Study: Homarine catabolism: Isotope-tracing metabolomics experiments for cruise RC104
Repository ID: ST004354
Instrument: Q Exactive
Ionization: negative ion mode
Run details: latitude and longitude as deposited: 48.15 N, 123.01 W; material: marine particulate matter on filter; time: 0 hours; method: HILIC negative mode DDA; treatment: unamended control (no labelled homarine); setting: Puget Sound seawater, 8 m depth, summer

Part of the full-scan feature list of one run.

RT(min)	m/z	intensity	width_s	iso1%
21.67	165.0406	1.4e4	29	-
21.67	106.0477	1.3e4	11	-
21.67	124.0585	1.2e4	8	-
21.70	212.0170	3.7e4	36	-
21.70	124.0391	1.5e4	12	-
21.70	146.0463	1.4e4	22	-
21.72	61.0361	4.4e4	19	-
21.74	203.9282	1.7e4	33	-
21.76	61.0170	7.2e4	8	-
21.76	157.0107	1.6e4	14	-
21.76	136.9782	1.4e4	9	-
21.79	253.9024	1.3e4	13	-
21.81	158.9553	1.8e4	68	-
21.81	230.0681	1.5e4	9	-
21.81	200.9530	1.3e4	14	-
21.83	262.9119	1.3e4	16	-
21.83	152.0342	1.2e4	48	-
21.85	76.9867	5.7e4	31	-
21.85	116.0340	3.6e4	5	-
21.85	147.0302	3.4e4	20	-
21.85	147.0553	2.9e4	10	-
21.85	73.0281	2.8e4	31	-
21.85	180.0769	2.7e4	9	-
21.85	93.0274	2.5e4	48	-
21.85	156.9384	2.3e4	30	-
21.85	123.0300	2.3e4	42	-
21.85	169.0509	2.2e4	22	-
21.85	112.0503	2.2e4	53	-
21.85	217.0723	2.2e4	83	-
21.85	102.0183	2.1e4	17	-
21.85	190.0613	2.1e4	52	-
21.85	71.0125	1.9e4	33	-
21.85	225.0887	1.8e4	46	-
21.85	106.0478	1.7e4	15	-
21.85	196.0621	1.6e4	38	-
21.85	220.0834	1.6e4	14	-
21.85	178.0725	1.3e4	18	-
21.85	123.6884	1.2e4	7	-
21.87	241.9227	3.4e4	13	-
21.87	215.0820	1.7e4	61	-
21.87	172.0700	1.6e4	12	-
21.87	254.9233	1.4e4	13	-
21.87	266.9199	1.3e4	36	-
21.87	153.0659	1.3e4	22	-
21.87	220.9159	1.2e4	11	-
21.87	218.0680	1.2e4	9	-
21.90	61.9980	2.8e4	43	-
21.90	107.0367	2.8e4	67	-
21.90	356.8937	2.0e4	22	-
21.90	168.0768	1.9e4	19	-
21.90	148.0617	1.9e4	66	-
21.90	184.0065	1.5e4	50	-
21.90	152.0819	1.4e4	20	-
21.90	125.0537	1.2e4	12	-
21.90	212.9274	1.2e4	12	-
21.90	227.0573	1.2e4	16	-
21.92	230.1042	1.8e4	14	-
21.92	255.0997	1.6e4	13	-
21.92	314.8808	1.1e4	34	-
21.94	84.0442	2.0e4	18	-
21.94	119.0349	1.3e4	9	-
21.94	122.0235	1.2e4	44	-
21.96	94.0034	4.7e4	6	-
21.96	129.0294	3.6e4	6	-
21.96	232.9237	1.8e4	10	-
21.96	127.0137	1.7e4	9	-
21.96	298.9032	1.5e4	9	-
21.96	316.9010	1.4e4	26	-
21.96	200.9530	1.3e4	9	-
21.96	273.9245	1.2e4	13	-
21.96	83.0318	1.2e4	29	-
21.98	61.1149	6.8e4	5	-
21.98	61.1152	2.4e4	13	-
21.98	157.0102	2.0e4	8	-
21.98	340.9162	1.9e4	17	-
21.98	262.4134	1.5e4	25	-
21.98	122.0711	1.3e4	8	-
22.00	61.0255	2.2e4	115	-
22.00	88.0027	2.1e4	123	-
22.00	72.0078	1.9e4	9	-
22.00	274.9089	1.9e4	35	-
22.00	151.0695	1.8e4	31	-
22.00	61.0066	1.6e4	37	-
22.00	102.9873	1.5e4	37	-
22.00	93.0000	1.2e4	10	-
22.00	124.0140	1.1e4	20	-
22.03	168.9601	1.9e4	14	-
22.05	228.9331	1.4e4	6	-
22.07	274.9216	1.8e4	34	-
22.07	108.0271	1.2e4	8	-
22.09	245.9134	2.3e4	12	51
22.11	319.8857	1.3e4	16	-
22.11	235.1208	1.3e4	16	-
22.13	272.9240	4.9e4	198	-
22.15	254.9125	1.8e4	39	-
22.15	165.0659	1.3e4	9	-
22.17	119.0350	2.4e4	9	-
22.17	164.0567	1.4e4	21	-
22.17	215.0930	1.3e4	11	-
22.17	194.9692	1.2e4	10	-
22.20	254.9228	1.9e4	12	-
22.20	61.0026	1.6e4	33	-
22.20	322.9181	1.5e4	16	-
22.20	102.0183	1.5e4	16	-
22.20	71.0125	1.3e4	22	-
22.20	98.9477	1.2e4	20	-
22.22	250.9219	1.4e4	18	-
22.22	187.9299	1.4e4	19	-
22.22	92.9742	1.4e4	24	-
22.22	212.0250	1.3e4	11	-
22.22	272.8992	1.3e4	7	-
22.24	155.0353	1.8e4	53	-
22.24	189.0409	1.7e4	29	-
22.24	243.0995	1.3e4	26	-
22.24	157.0106	1.3e4	18	-
22.26	165.0408	2.0e4	21	-
22.26	196.0621	1.9e4	34	-
22.26	132.0295	1.6e4	23	-
22.26	134.9851	1.3e4	26	-
22.26	146.0461	1.3e4	17	-
22.26	199.1695	1.3e4	10	-
22.28	126.0660	1.8e4	13	-
22.28	220.0833	1.6e4	40	-
22.28	265.9098	1.3e4	30	-
22.28	188.0933	1.2e4	11	-
22.31	256.2360	1.5e4	15	-
22.31	199.9563	1.2e4	21	-
22.33	318.8859	1.2e4	12	-
22.35	136.0140	2.0e4	28	-
22.35	230.1042	2.0e4	33	-
22.35	139.0614	1.8e4	25	-
22.35	121.0030	1.7e4	16	-
22.35	179.9411	1.4e4	10	-
22.35	122.0428	1.4e4	18	-
22.38	211.2788	4.3e4	23	-
22.38	208.9492	3.8e4	38	-
22.38	314.8807	2.0e4	21	-
22.38	228.0694	1.6e4	39	-
22.38	157.0098	1.3e4	10	-
22.40	61.0003	7.9e4	7	-
22.40	212.0174	3.4e4	54	-
22.40	220.9158	2.0e4	19	-
22.40	235.1209	1.8e4	10	-
22.40	211.7864	1.4e4	28	-
22.40	244.0835	1.4e4	11	-
22.40	152.0818	1.4e4	23	-
22.42	245.9134	2.2e4	12	-
22.42	257.9470	2.1e4	129	-
22.42	274.9089	1.7e4	23	-
22.42	232.9237	1.5e4	56	-
22.44	160.9532	1.9e4	13	-
22.44	293.1757	1.5e4	13	-
22.44	256.8902	1.2e4	14	-
22.44	244.9249	1.2e4	13	-
22.44	222.9142	1.2e4	12	-
22.46	273.9246	1.4e4	43	-
22.46	199.0729	1.3e4	31	-
22.46	250.9217	1.2e4	16	-
22.48	274.9443	1.4e4	18	-
22.48	255.0996	1.4e4	13	-
22.48	340.9162	1.3e4	10	-
22.50	212.2363	3.7e4	10	-
22.50	253.9023	2.2e4	12	-
22.52	211.9386	1.2e4	8	-
22.55	61.0360	2.8e4	10	-
22.55	229.0839	1.9e4	37	-
22.55	186.0664	1.3e4	19	-
22.55	119.0476	1.3e4	12	-
22.57	228.9330	1.6e4	31	-
22.57	143.0702	1.3e4	10	-
22.59	207.9524	4.4e4	89	-
22.59	169.0510	2.1e4	34	-
22.59	157.0107	1.8e4	10	-
22.59	156.9073	1.6e4	34	-
22.59	194.0562	1.5e4	44	-
22.59	151.0695	1.4e4	27	-
22.59	232.9642	1.4e4	24	-
22.59	189.0410	1.3e4	13	-
22.59	134.9849	1.3e4	32	-
22.61	212.1311	3.5e4	24	-
22.61	226.0727	2.3e4	21	-
22.61	225.0888	1.9e4	8	-
22.61	215.9930	1.9e4	30	-
22.61	228.0693	1.8e4	9	-
22.61	219.0882	1.7e4	98	-
22.61	61.0030	1.6e4	47	-
22.61	218.1042	1.6e4	9	-
22.61	185.0460	1.5e4	41	-
22.61	230.9542	1.5e4	12	-
22.61	356.8937	1.4e4	10	-
22.61	316.9011	1.2e4	30	-
22.61	83.0318	1.2e4	33	-
22.63	157.0099	1.5e4	10	-
22.63	290.9220	1.3e4	12	-
22.65	114.0547	1.8e4	23	-
22.65	199.1695	1.5e4	21	-
22.65	107.0601	1.4e4	16	-
22.65	112.9979	1.4e4	18	-
22.65	126.0661	1.2e4	24	-
22.67	61.0177	6.0e4	6	-
